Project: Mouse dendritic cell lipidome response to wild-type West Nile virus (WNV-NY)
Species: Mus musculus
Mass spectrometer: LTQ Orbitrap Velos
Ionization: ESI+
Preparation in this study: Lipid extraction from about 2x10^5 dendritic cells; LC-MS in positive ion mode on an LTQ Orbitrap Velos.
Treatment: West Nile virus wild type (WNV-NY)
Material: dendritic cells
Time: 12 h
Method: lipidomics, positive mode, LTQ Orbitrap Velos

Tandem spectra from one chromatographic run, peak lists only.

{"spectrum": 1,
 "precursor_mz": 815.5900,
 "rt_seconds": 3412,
 "mz_values": [798.5847, 797.9452, 742.3405, 630.3425, 621.4283, 609.2343, 597.4426, 596.3950, 563.2551, 545.2315, 524.3137, 362.1165, 233.1030, 219.0705, 203.0747, 194.9803, 184.0374],
 "intensity_values": [22, 15, 23, 18, 16, 12, 8, 5, 9, 12, 10, 7, 29, 100, 5, 18, 16]}

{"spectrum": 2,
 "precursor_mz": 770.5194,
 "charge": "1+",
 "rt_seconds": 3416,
 "mz_values": [770.5184, 552.3491, 334.1798, 219.1767, 205.1608, 184.0753],
 "intensity_values": [100, 72, 70, 10, 4, 30]}

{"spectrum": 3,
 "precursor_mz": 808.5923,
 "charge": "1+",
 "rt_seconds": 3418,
 "mz_values": [790.5836, 749.5912, 667.6039, 623.6157, 590.3629, 589.3921, 588.4756, 371.1706, 370.1422, 183.9928],
 "intensity_values": [4, 9, 6, 8, 10, 13, 4, 5, 7, 100]}

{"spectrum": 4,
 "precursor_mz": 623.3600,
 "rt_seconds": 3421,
 "mz_values": [567.3446, 566.3566, 434.2091, 433.1846, 417.1939, 416.2251, 415.2800, 352.2326, 338.2198, 337.2345, 240.0839, 239.0998, 230.0910, 229.1068, 226.0718, 225.0815, 173.0658, 161.0874],
 "intensity_values": [6, 23, 8, 4, 25, 100, 65, 4, 13, 10, 11, 16, 6, 10, 10, 16, 4, 5]}

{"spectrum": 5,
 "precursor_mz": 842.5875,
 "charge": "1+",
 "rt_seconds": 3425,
 "mz_values": [826.6687, 825.7493, 824.5398, 823.6067, 807.6678, 787.4471, 786.5852, 785.5562, 784.7733, 742.6249, 735.7208, 734.9982, 702.5105, 701.6836, 657.6067, 656.6691, 655.7339, 635.5443, 622.5184, 617.5226, 603.6871, 597.6168, 596.6277, 587.5730, 586.5925, 582.5496, 581.2900, 579.3427, 563.4791, 540.4232, 505.5692, 486.2634, 459.3557, 298.1116, 283.0640, 184.0365],
 "intensity_values": [17, 56, 94, 11, 41, 100, 30, 9, 33, 18, 7, 18, 21, 20, 29, 12, 8, 12, 18, 9, 12, 11, 7, 15, 7, 7, 7, 13, 14, 12, 14, 9, 17, 24, 12, 37]}

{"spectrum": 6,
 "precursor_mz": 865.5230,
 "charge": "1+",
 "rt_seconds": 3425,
 "mz_values": [655.3223, 599.2596, 579.3875, 543.1967, 523.3233, 391.2284, 369.1865, 313.1230, 181.0279],
 "intensity_values": [36, 78, 100, 45, 8, 14, 14, 12, 5]}

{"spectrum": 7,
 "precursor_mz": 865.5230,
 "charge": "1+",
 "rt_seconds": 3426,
 "mz_values": [809.4642, 655.3644, 599.2803, 579.4092],
 "intensity_values": [27, 22, 12, 100]}

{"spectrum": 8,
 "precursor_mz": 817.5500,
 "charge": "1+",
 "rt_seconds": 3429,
 "mz_values": [765.6194, 758.5963, 711.5018, 481.7646, 450.9539, 335.2099, 334.8576, 310.3120, 283.2331, 274.2608, 224.7818, 219.1762, 217.1620, 195.0391, 191.8514, 185.0785, 184.0750, 179.1076, 163.1122, 143.1751],
 "intensity_values": [4, 4, 4, 5, 4, 5, 5, 5, 5, 5, 4, 68, 5, 17, 4, 17, 100, 7, 6, 5]}

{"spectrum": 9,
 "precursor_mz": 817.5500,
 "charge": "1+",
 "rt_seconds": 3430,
 "mz_values": [800.5979, 799.6865, 798.8198, 782.7302, 781.9756, 773.6356, 772.6680, 761.5277, 759.9777, 758.5913, 757.6531, 744.4679, 742.9532, 693.5137, 688.3420, 676.7321, 676.1259, 639.2484, 632.3538, 630.8822, 609.6334, 582.2935, 576.2638, 561.4500, 526.3264, 400.3951, 364.2137, 353.3703, 234.2320, 233.1066, 220.1699, 219.1322, 203.1309, 195.0522, 183.9789, 179.1238],
 "intensity_values": [23, 28, 12, 17, 6, 5, 15, 10, 6, 6, 5, 63, 4, 4, 93, 10, 7, 5, 58, 7, 5, 6, 66, 5, 14, 4, 6, 7, 5, 10, 25, 100, 7, 6, 21, 5]}

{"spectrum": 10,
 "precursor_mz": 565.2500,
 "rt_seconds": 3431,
 "mz_values": [509.1905, 453.1268, 335.1807, 327.3401, 310.3134, 309.3294, 299.3088, 282.2819, 281.2981, 279.1177, 271.2083, 215.1454],
 "intensity_values": [14, 5, 6, 96, 85, 45, 100, 87, 44, 7, 7, 4]}

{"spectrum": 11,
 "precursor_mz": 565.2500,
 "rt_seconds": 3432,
 "mz_values": [547.5621, 509.1669, 493.4858, 453.1067, 335.1581, 327.3092, 310.3083, 309.3075, 299.2889, 282.2556, 281.2534, 279.1139, 271.1932, 241.1761],
 "intensity_values": [30, 100, 5, 7, 18, 31, 20, 99, 27, 19, 92, 5, 11, 4]}

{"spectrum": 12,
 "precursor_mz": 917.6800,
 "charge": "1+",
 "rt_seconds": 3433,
 "mz_values": [900.7072, 899.7489, 882.6421, 881.6294, 877.2014, 874.0378, 865.2502, 862.6160, 861.7960, 859.7094, 856.6626, 854.9514, 846.8011, 843.5332, 832.6426, 788.7798, 735.7740, 727.9403, 725.7543, 720.4680, 715.6091, 711.3490, 690.4452, 664.3998, 660.6865, 648.6367, 639.5651, 638.4579, 635.3672, 513.3804, 511.4030, 494.1324, 471.3413, 470.4311, 469.4359, 283.2521],
 "intensity_values": [12, 34, 42, 12, 10, 12, 9, 9, 23, 8, 17, 13, 8, 11, 22, 12, 12, 10, 9, 14, 24, 13, 11, 19, 9, 18, 8, 8, 9, 18, 9, 8, 38, 28, 100, 11]}

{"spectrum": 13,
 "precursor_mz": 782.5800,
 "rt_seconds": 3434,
 "mz_values": [723.6218, 641.5774, 564.3470, 346.1350, 303.2173, 260.1376, 184.0054],
 "intensity_values": [14, 11, 68, 29, 6, 30, 100]}

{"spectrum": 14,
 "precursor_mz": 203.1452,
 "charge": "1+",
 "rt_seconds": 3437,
 "mz_values": [194.0689, 192.9781, 185.2287, 175.1273, 174.2197, 170.2007, 161.1379, 159.1278, 157.0661, 147.1003, 145.9131, 145.0821, 133.1376, 129.1024, 123.1050, 105.0623, 93.1180],
 "intensity_values": [7, 8, 100, 100, 7, 12, 40, 14, 10, 27, 7, 37, 20, 8, 9, 6, 5]}

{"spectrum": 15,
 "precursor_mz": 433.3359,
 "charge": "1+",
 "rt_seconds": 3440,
 "mz_values": [416.3882, 415.4149, 397.3990, 377.0916, 335.3614, 320.9921, 307.1917, 293.1475, 289.1506, 275.1344, 148.9947, 141.0983, 127.0819],
 "intensity_values": [8, 47, 6, 30, 4, 8, 21, 30, 88, 100, 40, 67, 50]}

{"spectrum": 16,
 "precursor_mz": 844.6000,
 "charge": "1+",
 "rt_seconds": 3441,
 "mz_values": [620.3030, 570.3184, 514.2618, 458.1973, 408.2165, 380.1857, 352.1548, 311.2967, 223.1349, 219.1766, 184.0754, 163.1136, 139.0775],
 "intensity_values": [6, 4, 6, 15, 12, 6, 14, 5, 19, 100, 25, 16, 4]}

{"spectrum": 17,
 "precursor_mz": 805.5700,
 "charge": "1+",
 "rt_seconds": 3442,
 "mz_values": [588.3471, 487.6690, 370.1775, 339.2899, 241.1584, 221.1816, 220.1802, 219.1763, 195.0384, 184.0756, 152.0081, 116.9684],
 "intensity_values": [71, 4, 100, 4, 21, 7, 13, 38, 14, 19, 31, 6]}

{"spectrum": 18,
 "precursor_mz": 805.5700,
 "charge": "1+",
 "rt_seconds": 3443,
 "mz_values": [788.5769, 588.3979, 370.2040, 241.2221, 221.1599, 220.1674, 219.1669],
 "intensity_values": [6, 100, 50, 8, 7, 11, 9]}

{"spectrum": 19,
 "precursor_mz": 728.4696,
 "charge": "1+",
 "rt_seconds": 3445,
 "mz_values": [711.6226, 710.6460, 693.6439, 672.5322, 669.6572, 587.5560, 539.6362, 483.5311, 469.2671, 392.3346, 391.2630, 390.3162, 365.2954, 364.2278, 339.3094, 184.0222],
 "intensity_values": [31, 30, 15, 5, 14, 11, 6, 5, 4, 6, 6, 100, 12, 10, 17, 19]}

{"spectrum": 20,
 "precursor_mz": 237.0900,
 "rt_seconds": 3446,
 "mz_values": [195.0380, 134.9798, 116.9691],
 "intensity_values": [63, 13, 100]}

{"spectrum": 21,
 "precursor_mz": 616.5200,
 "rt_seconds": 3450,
 "mz_values": [335.9943, 271.0421, 237.0815],
 "intensity_values": [6, 8, 100]}

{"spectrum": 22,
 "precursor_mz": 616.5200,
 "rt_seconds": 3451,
 "mz_values": [607.6406, 599.5397, 598.8069, 581.3790, 571.3757, 568.2210, 567.1390, 565.9518, 560.5041, 553.4891, 517.1502, 476.2149, 283.2370, 237.0909, 232.9836],
 "intensity_values": [7, 35, 27, 5, 13, 19, 100, 7, 7, 9, 13, 16, 4, 32, 4]}

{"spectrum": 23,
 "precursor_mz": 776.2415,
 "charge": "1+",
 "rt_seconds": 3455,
 "mz_values": [758.6859, 757.6324, 741.1976, 740.5397, 739.3984, 635.5764, 519.2023, 503.2069, 445.1111, 429.1780, 392.4290, 391.3162, 390.3033, 388.9258, 387.3921, 385.3573, 371.1497, 364.1859, 355.0580, 297.0854, 281.0510, 267.0477, 184.1504],
 "intensity_values": [14, 7, 100, 15, 5, 15, 16, 54, 37, 33, 12, 5, 59, 10, 24, 7, 31, 5, 22, 10, 31, 5, 9]}

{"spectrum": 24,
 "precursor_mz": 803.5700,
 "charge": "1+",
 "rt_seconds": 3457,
 "mz_values": [786.4255, 730.5035, 729.7490, 562.3363, 561.2125, 221.1612, 220.1877, 219.2025, 204.2353, 203.1745],
 "intensity_values": [53, 15, 4, 5, 4, 19, 79, 100, 5, 8]}

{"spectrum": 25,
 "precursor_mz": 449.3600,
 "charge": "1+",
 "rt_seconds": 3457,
 "mz_values": [433.1791, 431.4160, 377.4223, 309.1320, 308.1765, 307.2007, 291.1833, 290.1394, 289.0239, 287.1542, 149.0217, 143.0877, 142.0877, 141.0784, 100.0863, 99.0475, 86.0547, 85.0863],
 "intensity_values": [8, 30, 10, 52, 41, 8, 100, 100, 38, 4, 6, 13, 76, 85, 14, 32, 13, 36]}

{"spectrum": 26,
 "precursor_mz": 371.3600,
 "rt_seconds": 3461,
 "mz_values": [329.0104, 310.9996, 268.9523, 195.0380, 116.9691],
 "intensity_values": [12, 9, 8, 100, 14]}

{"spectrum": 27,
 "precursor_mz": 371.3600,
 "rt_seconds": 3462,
 "mz_values": [355.1054, 354.2657, 353.3096, 329.9881, 329.0237, 315.2086, 311.0628, 299.3440, 295.0898, 259.1912, 241.2412, 195.0069, 147.0585, 129.0529],
 "intensity_values": [34, 7, 55, 11, 100, 7, 9, 22, 11, 62, 17, 30, 13, 16]}

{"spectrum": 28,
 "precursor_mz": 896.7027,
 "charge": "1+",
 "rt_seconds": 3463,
 "mz_values": [888.1298, 678.3838, 506.5682, 460.2134, 451.3416, 427.0292, 335.1898, 283.2647, 275.1289, 257.2075, 226.9780, 207.2159, 207.2011, 145.8620, 139.9371, 131.9212, 130.9642],
 "intensity_values": [27, 100, 29, 56, 29, 29, 31, 41, 47, 32, 26, 32, 24, 32, 28, 24, 30]}

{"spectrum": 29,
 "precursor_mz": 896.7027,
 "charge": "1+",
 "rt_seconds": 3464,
 "mz_values": [896.6956, 878.8643, 860.6409, 852.7133, 841.6927, 840.5983, 837.6056, 823.5222, 822.8539, 805.7046, 758.5811, 748.5466, 734.3884, 729.7697, 722.7948, 701.7599, 679.4858, 678.4806, 670.6632, 638.6180, 634.9303, 622.7417, 602.2771, 554.2520, 505.7180, 485.3731, 430.5022, 399.2968, 353.0830, 346.0374, 340.1744, 318.1747, 313.3444, 285.2960, 283.3003, 275.1754],
 "intensity_values": [98, 34, 12, 8, 9, 51, 7, 11, 10, 12, 8, 6, 5, 6, 6, 8, 27, 100, 8, 9, 10, 8, 9, 6, 6, 5, 11, 11, 9, 5, 6, 9, 6, 10, 17, 7]}

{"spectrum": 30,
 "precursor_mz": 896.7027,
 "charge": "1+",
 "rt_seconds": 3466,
 "mz_values": [879.7748, 878.6945, 869.0342, 865.6222, 852.7666, 840.5945, 824.7125, 822.5281, 793.5280, 791.8179, 784.5597, 766.4769, 740.3295, 679.4695, 678.4532, 651.3985, 645.9940, 644.4318, 636.5540, 626.6096, 621.7489, 617.7469, 604.1031, 588.3763, 567.2645, 544.3658, 460.2065, 446.1568, 340.1527, 327.1093, 311.3651, 300.3470, 284.2470, 283.2052, 277.0240, 244.1336],
 "intensity_values": [15, 33, 11, 9, 9, 43, 6, 14, 6, 10, 6, 9, 9, 7, 100, 7, 5, 5, 9, 8, 5, 9, 15, 6, 5, 13, 14, 7, 7, 5, 19, 14, 17, 18, 5, 7]}
